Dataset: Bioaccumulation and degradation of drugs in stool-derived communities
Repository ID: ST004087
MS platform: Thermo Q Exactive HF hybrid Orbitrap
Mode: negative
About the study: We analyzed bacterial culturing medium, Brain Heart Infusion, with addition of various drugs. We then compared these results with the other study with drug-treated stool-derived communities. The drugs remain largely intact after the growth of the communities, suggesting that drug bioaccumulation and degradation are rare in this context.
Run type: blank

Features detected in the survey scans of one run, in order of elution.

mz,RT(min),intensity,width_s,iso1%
112.6480,2.85,2.5e4,4,-
184.9155,2.86,1.0e5,7,-
315.8335,2.86,6.6e4,7,-
385.8736,2.86,4.1e4,8,-
272.8830,2.86,3.3e4,5,-
188.9124,2.86,3.0e4,6,-
291.8963,2.86,2.8e4,6,-
111.0075,2.86,2.7e4,3,-
130.9569,2.86,2.3e4,16,-
341.8364,2.86,2.3e4,6,-
353.8959,2.86,2.0e4,5,-
180.8992,2.86,1.8e5,8,-
102.9560,2.86,1.1e5,8,-
170.8327,2.86,1.1e5,6,-
172.8297,2.86,4.7e4,6,-
404.8467,2.86,3.5e4,6,-
339.0092,2.86,2.3e4,8,-
351.8676,2.86,2.3e4,3,-
229.9160,2.87,6.8e4,10,-
257.8193,2.87,6.2e4,7,-
172.8674,2.87,3.9e4,6,-
174.8867,2.87,3.5e4,6,-
236.8704,2.87,3.3e4,10,-
190.8788,2.87,2.9e4,8,-
197.8518,2.87,2.2e4,5,-
195.8549,2.87,2.1e4,4,-
340.8361,2.87,5.9e4,7,-
189.8576,2.87,4.5e4,6,-
190.8817,2.87,2.8e4,5,-
219.8453,2.87,2.6e4,5,-
128.8774,2.87,2.1e4,5,-
207.9184,2.87,1.1e5,8,-
138.9062,2.87,2.9e4,7,-
193.0171,2.87,2.5e4,4,-
174.8636,2.87,2.4e4,5,-
92.9191,2.87,2.3e4,8,-
350.8682,2.87,2.3e4,3,-
168.8357,2.88,7.1e4,6,-
170.9437,2.88,4.1e4,8,-
90.9993,2.88,3.3e4,4,-
